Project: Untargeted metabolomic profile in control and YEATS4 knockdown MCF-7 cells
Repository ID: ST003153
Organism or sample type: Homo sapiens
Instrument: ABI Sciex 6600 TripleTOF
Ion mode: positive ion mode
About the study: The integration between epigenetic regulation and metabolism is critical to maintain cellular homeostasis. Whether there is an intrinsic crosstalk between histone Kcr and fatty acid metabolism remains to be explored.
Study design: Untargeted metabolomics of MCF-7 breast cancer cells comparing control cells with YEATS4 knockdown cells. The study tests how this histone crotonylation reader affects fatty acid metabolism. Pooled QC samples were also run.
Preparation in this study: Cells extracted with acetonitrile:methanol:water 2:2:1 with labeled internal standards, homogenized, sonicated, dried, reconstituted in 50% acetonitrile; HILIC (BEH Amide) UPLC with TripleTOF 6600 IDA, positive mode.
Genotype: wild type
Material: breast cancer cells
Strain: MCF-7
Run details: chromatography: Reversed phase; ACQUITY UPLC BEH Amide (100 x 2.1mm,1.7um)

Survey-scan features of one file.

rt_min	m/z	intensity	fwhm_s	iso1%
5.66	225.976	5.6e3	4	-
5.66	639.770	5.5e3	3	27
5.66	257.019	4.7e3	3	-
5.66	371.939	4.2e3	3	-
5.66	197.096	4.1e3	5	-
5.66	81.047	4.0e3	11	-
5.66	362.989	3.8e3	2	-
5.66	428.961	3.6e3	2	-
5.66	453.944	3.5e3	3	-
5.66	415.929	3.4e3	4	-
5.66	510.970	2.4e3	5	-
5.66	139.102	2.3e3	5	-
5.66	650.760	2.2e3	3	-
5.66	477.932	2.1e3	4	-
5.66	367.022	2.1e3	4	-
5.66	146.048	2.0e3	9	-
5.66	490.963	1.6e3	4	-
5.66	389.005	1.4e3	3	-
5.66	360.010	1.3e3	3	-
5.67	656.341	5.9e3	4	30
5.67	628.777	5.2e3	3	50
5.67	76.041	4.8e3	5	-
5.67	678.325	3.6e3	5	39
5.67	117.069	3.5e3	4	-
5.67	103.042	2.3e3	7	-
5.67	278.003	1.4e3	3	-
5.69	406.147	2.8e3	4	-
5.69	436.246	2.2e3	4	-
5.69	339.141	1.5e3	5	-
5.70	244.104	5.8e3	2	-
5.70	138.070	4.4e3	5	-
5.70	931.429	1.5e3	4	45
5.71	96.058	1.3e3	3	-
5.73	90.057	6.9e3	6	-
5.73	299.128	3.8e3	6	-
5.73	367.158	3.3e3	5	19
5.73	210.024	1.7e3	4	-
5.74	188.042	7.8e3	6	-
5.74	197.109	7.1e3	3	-
5.74	166.059	6.3e3	6	-
